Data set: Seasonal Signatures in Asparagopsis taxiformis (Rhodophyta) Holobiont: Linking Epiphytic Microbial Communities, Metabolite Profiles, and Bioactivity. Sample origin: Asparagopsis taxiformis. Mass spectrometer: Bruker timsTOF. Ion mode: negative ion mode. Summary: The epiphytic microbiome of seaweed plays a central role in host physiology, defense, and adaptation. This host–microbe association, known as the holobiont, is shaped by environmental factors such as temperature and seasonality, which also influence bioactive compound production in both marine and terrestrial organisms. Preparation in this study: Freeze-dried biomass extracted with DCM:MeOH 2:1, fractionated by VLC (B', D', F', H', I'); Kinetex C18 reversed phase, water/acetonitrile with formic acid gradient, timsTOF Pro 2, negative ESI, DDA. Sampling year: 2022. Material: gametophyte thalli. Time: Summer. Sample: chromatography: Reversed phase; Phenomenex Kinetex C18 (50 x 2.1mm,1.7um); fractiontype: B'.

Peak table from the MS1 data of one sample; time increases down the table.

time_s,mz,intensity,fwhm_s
530,534.3022,8.1e3,6
531,554.8033,2.7e4,6
531,552.8053,1.8e4,6
531,556.8012,1.7e4,6
531,372.9630,9.1e3,6
533,403.3583,1.1e4,5
533,457.3318,1.0e4,7
533,429.3378,8.8e3,6
533,385.3475,7.5e3,5
536,255.2332,1.1e7,9
536,585.5283,7.9e4,9
536,533.4551,2.1e4,5
536,511.4730,1.8e4,5
536,255.7122,1.7e4,5
536,561.4376,1.4e4,9
536,255.4970,1.3e4,5
536,658.2776,1.3e4,21
536,255.6886,1.3e4,7
536,337.2364,1.2e4,9
536,255.5098,1.1e4,5
536,323.2208,1.1e4,10
536,728.9443,1.1e4,10
536,255.5512,9.5e3,7
536,295.2258,9.5e3,10
536,255.5301,9.5e3,7
536,255.5709,9.4e3,7
536,255.6729,9.2e3,7
536,255.6310,7.7e3,7
538,663.5054,1.1e4,9
538,729.6253,9.5e3,10
540,428.8659,9.7e3,17
546,303.2333,4.1e4,9
548,281.2490,1.7e6,9
548,611.5442,2.1e4,11
550,655.4221,1.1e5,7
550,691.3987,2.5e4,7
550,456.9535,2.0e4,5
550,506.3853,1.3e4,7
550,477.3587,1.1e4,11
550,460.3801,1.1e4,5
552,295.2648,1.2e4,16
555,695.3121,2.3e4,5
555,730.9605,9.5e3,13
555,681.2965,8.9e3,7
557,172.9106,3.0e4,30
557,458.8944,1.2e4,24
557,456.8972,1.1e4,24
557,460.8915,7.9e3,24
561,307.2647,8.0e4,9
561,445.2397,2.0e4,50
561,492.8553,1.1e4,26
561,490.8582,9.0e3,26
565,269.2489,5.0e5,9
567,407.2656,1.2e5,62
567,443.2423,4.2e4,53
567,599.5441,1.2e4,11
569,672.2932,4.8e4,13
569,467.2868,3.6e4,58
570,479.3740,3.7e5,8
570,658.2774,6.7e4,13
570,465.3584,6.6e4,8
570,453.2710,2.6e4,39
570,491.3743,1.5e4,8
570,323.2595,1.5e4,11
570,652.2864,9.4e3,13
574,242.1766,1.7e4,13
574,720.2937,9.3e3,11
578,219.1394,3.6e4,11
578,765.4828,1.8e4,8
578,403.2646,7.9e3,6
578,281.1398,7.8e3,9
578,295.1556,7.5e3,9
580,567.3914,1.4e4,11
580,157.1236,1.2e4,13
582,295.2647,1.7e5,13
582,339.3273,1.2e4,13
584,223.0287,8.3e3,8
586,686.3089,1.5e5,17
586,700.3247,9.8e4,17
586,516.2885,1.4e4,15
586,640.3036,1.2e4,17
589,658.2777,1.5e5,11
589,672.2933,1.0e5,11
589,365.3427,2.3e4,13
589,488.2575,1.8e4,11
589,612.2722,1.6e4,11
589,527.3955,8.3e3,8
589,448.2447,8.0e3,11
589,468.2507,7.5e3,11
591,667.4215,1.0e4,6
593,283.5195,8.8e3,7
593,896.5426,7.4e3,6
595,283.2645,7.6e6,7
595,613.5598,1.5e5,7
595,757.6563,2.4e4,9
595,567.5360,1.1e4,7
595,925.8428,9.8e3,9
595,589.4691,9.7e3,7
595,283.7690,9.3e3,7
595,236.9163,8.4e3,39
597,610.8663,9.3e3,9
600,477.3588,1.5e4,9
602,309.2803,1.8e5,8
602,445.3690,6.9e4,9
602,949.6099,7.8e3,11
608,507.4053,2.4e4,8
610,720.2942,2.1e4,9
610,328.2860,1.3e4,11
610,405.2864,9.6e3,71
610,227.2019,8.9e3,19
610,734.3093,8.4e3,11
612,451.2933,1.3e4,116
614,693.4125,1.3e4,6
616,375.2938,9.5e4,77
616,395.3895,2.0e4,28
616,124.9245,1.3e4,13
616,126.9222,1.1e4,15
617,389.3094,2.4e5,81
617,311.2960,9.5e4,8
619,700.3243,4.9e4,17
619,697.4075,1.5e4,8
619,407.3531,7.6e3,8
625,323.2958,2.7e4,15
625,655.4223,2.4e4,9
627,297.2802,7.4e4,9
629,521.3918,4.3e4,109
631,668.3183,4.0e4,9
631,682.3336,2.6e4,9
631,662.3274,8.0e3,9
633,329.2885,9.9e4,47
633,479.3742,2.5e4,8
633,465.3589,1.1e4,9
636,417.3402,1.0e4,49
636,477.3588,8.0e3,15
638,326.2705,7.2e4,9
638,344.2809,1.8e4,15
638,736.2891,1.7e4,15
638,282.2806,1.4e4,11
638,734.3095,8.0e3,13
640,112.9857,2.5e4,108
640,690.2835,1.4e4,15
640,431.3168,7.7e3,9
642,695.4277,2.5e4,9
642,715.6095,1.3e4,75
642,409.3115,9.7e3,9
642,729.6256,9.6e3,45
644,701.5941,6.4e5,45
644,641.5732,1.3e5,52
644,785.6695,3.1e4,73
644,593.3740,3.0e4,54
644,587.3396,2.3e4,86
644,732.2951,8.7e3,9
646,473.3853,3.7e5,66
646,533.4064,2.7e5,52
646,162.9827,2.1e4,8
646,551.3629,2.0e4,54
646,677.4491,9.3e3,51
646,654.4612,9.0e3,67
646,611.3297,8.5e3,51
646,534.3031,7.5e3,8
648,718.3150,1.0e6,15
648,704.2994,4.3e5,17
648,312.2913,2.3e5,15
648,533.3523,5.7e4,54
648,423.0277,4.7e4,15
648,239.0779,4.1e4,88
648,1175.7765,3.4e4,15
648,713.4379,2.2e4,8
648,655.4574,9.7e3,68
648,409.0121,9.5e3,17
648,723.4973,8.7e3,42
650,677.5497,2.3e5,51
650,509.3620,1.2e5,79
650,694.2708,1.0e5,13
650,305.1977,7.0e4,81
650,336.3275,6.0e4,8
650,396.3487,1.8e4,8
650,598.2752,1.3e4,15
650,623.4531,1.1e4,15
651,801.5729,4.0e4,23
651,450.2964,2.4e4,111
651,791.5441,2.1e4,23
651,653.4591,1.8e4,66
651,476.3868,1.1e4,69
651,693.4122,9.6e3,8
651,527.4471,8.7e3,38
653,654.3024,7.5e4,9
653,815.5886,5.7e4,24
653,484.3059,4.7e4,9
655,462.3591,8.3e4,8
655,365.1644,1.6e4,83
655,547.4222,9.4e3,88
657,835.5571,1.8e5,11
657,617.4825,1.3e5,87
657,821.5414,1.2e5,11
657,449.2946,6.6e4,109
657,811.5126,5.1e4,11
657,893.4718,1.1e4,18
657,775.5362,1.1e4,11
659,519.3909,3.4e5,109
659,662.3274,3.9e4,9
659,648.3114,3.6e4,9
659,668.3181,2.8e4,11
659,682.3331,1.7e4,11
659,902.5164,9.0e3,6
661,915.5982,2.1e5,7
661,493.3898,5.5e4,7
661,961.6033,4.1e4,7
661,951.5745,3.7e4,7
661,579.3578,2.8e4,92
661,479.3743,1.7e4,7
661,663.4878,9.4e3,104
661,913.5819,8.6e3,5
663,311.2957,2.2e5,8
663,130.9442,1.6e4,43
663,391.3580,1.2e4,10
663,691.5815,8.2e3,84
663,831.6749,8.0e3,90
664,114.9341,5.0e4,37
664,118.9270,2.8e4,39
664,380.7143,9.5e3,47
664,680.6196,8.9e3,28
664,709.4071,8.8e3,6
664,158.9393,8.1e3,43
666,116.9285,9.6e5,39
666,687.5785,5.5e5,86
666,117.9287,1.1e5,37
666,337.3115,9.2e4,8
666,161.1004,8.1e3,58
667,529.4627,6.6e4,27
667,711.4216,7.7e3,8
669,623.4532,2.3e4,9
669,716.6076,8.6e3,60
671,434.3088,3.9e4,8
672,100.9336,3.0e4,73
674,481.3325,2.6e4,9
674,473.2955,7.6e3,7
676,282.2807,1.5e5,10
676,460.3437,7.7e4,12
676,672.2736,3.4e4,10
676,326.2703,9.9e3,11
677,686.3088,7.3e5,10
677,700.3244,4.0e5,10
677,483.3482,7.0e4,9
677,676.2800,4.2e4,10
677,516.2884,2.9e4,10
677,185.0611,2.4e4,9
677,640.3029,2.4e4,10
677,476.2759,1.4e4,11
677,496.2821,1.1e4,10
677,405.0368,8.6e3,11
677,556.3011,8.2e3,10
677,391.0211,8.1e3,9
685,497.3403,3.7e4,7
685,483.3251,2.0e4,7
687,591.4631,7.7e3,17
688,461.3636,2.8e4,8
690,695.4272,1.0e4,9
693,198.8975,1.1e4,44
695,236.9163,1.2e4,29
695,238.9122,1.1e4,28
700,118.9246,4.8e4,14
700,200.8932,4.0e4,15
700,122.9696,3.3e4,12
700,216.8541,9.5e3,44
704,276.8750,4.7e4,21
704,278.8713,1.3e4,17
704,277.8749,9.9e3,21
705,134.8947,1.1e5,24
705,136.8919,3.9e4,24
705,690.2834,1.9e4,22
705,135.8948,1.4e4,25
723,226.8305,7.6e3,42
727,194.9061,5.1e4,79
731,440.8608,1.1e4,28
734,400.8685,2.0e4,31
734,294.9042,1.5e4,41
735,334.8968,2.2e4,35
735,206.9502,1.3e4,48
735,312.9147,9.6e3,42
736,188.9396,2.4e4,55
736,195.9061,8.4e3,85
736,244.8751,8.3e3,50
737,228.9321,1.6e4,49
824,239.0778,3.7e4,10
824,261.0596,8.1e3,10
825,293.1761,4.6e4,6
825,236.1054,1.6e4,6
825,221.1545,7.9e3,6
837,235.1213,8.5e3,7
837,244.8750,7.8e3,41
862,365.1641,1.0e4,30
864,701.5937,8.9e3,30
866,690.2833,3.7e4,33
866,305.1977,3.0e4,33
866,473.3851,1.3e4,30
867,329.2884,1.9e4,34
867,533.4065,7.5e3,28
868,407.2654,2.6e4,38
868,389.3093,1.6e4,34
868,509.3619,7.5e3,28
870,691.2868,1.2e4,32
872,443.2419,1.3e4,30
873,284.2597,1.4e4,28
876,677.5494,9.6e3,29
877,134.8946,1.5e4,56
877,700.3241,1.5e4,28
878,205.1598,4.9e4,7
884,227.2016,2.2e4,6
